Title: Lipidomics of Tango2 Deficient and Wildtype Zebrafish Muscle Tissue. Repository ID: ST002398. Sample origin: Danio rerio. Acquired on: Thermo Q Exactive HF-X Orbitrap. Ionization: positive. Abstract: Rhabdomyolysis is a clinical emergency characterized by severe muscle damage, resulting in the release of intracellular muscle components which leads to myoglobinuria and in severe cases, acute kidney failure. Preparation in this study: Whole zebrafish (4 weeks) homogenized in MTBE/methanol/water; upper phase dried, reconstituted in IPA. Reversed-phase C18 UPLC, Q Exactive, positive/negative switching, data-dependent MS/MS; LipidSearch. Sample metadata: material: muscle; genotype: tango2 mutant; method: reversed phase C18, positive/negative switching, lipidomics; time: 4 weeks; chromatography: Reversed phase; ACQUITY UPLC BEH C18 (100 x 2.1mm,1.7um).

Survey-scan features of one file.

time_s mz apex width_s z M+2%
67 236.149 1.8e7 4 - -
67 485.359 1.4e7 5 1 -
67 585.375 1.1e7 5 1 -
67 258.110 5.9e6 6 - -
68 261.088 4.4e7 6 1 -
68 283.070 2.0e7 6 - -
68 204.123 1.3e7 6 - -
68 599.391 7.7e6 11 - -
68 202.180 7.6e6 5 - -
68 527.159 6.3e6 5 - -
68 302.196 6.2e6 6 - -
68 229.155 5.4e6 5 - -
68 218.139 5.1e6 6 - -
69 291.070 3.2e7 5 1 -
69 365.106 2.1e7 6 1 -
69 318.081 9.0e6 6 - -
69 316.212 8.3e6 8 - -
69 236.078 7.5e6 16 - -
69 724.276 7.0e6 4 - -
69 313.052 6.2e6 5 - -
69 815.377 4.4e6 5 - -
69 306.081 3.7e6 5 - -
69 415.320 3.7e6 12 - -
70 577.279 6.4e7 5 1 6
70 307.044 4.2e7 6 1 6
70 277.062 1.4e7 8 - -
70 299.044 1.3e7 6 - -
70 555.296 9.9e6 8 1 -
70 740.249 8.1e6 5 1 -
70 1131.569 6.2e6 6 1 -
70 756.223 5.7e6 5 1 -
70 329.026 5.2e6 5 - -
70 457.329 5.0e6 9 - -
70 578.372 5.0e6 6 - -
70 686.365 4.9e6 6 1 -
70 334.055 4.8e6 8 - -
70 1109.588 4.4e6 6 1 -
70 315.018 3.8e6 6 - -
72 609.226 5.5e7 8 1 20
72 1163.516 1.2e7 8 1 40
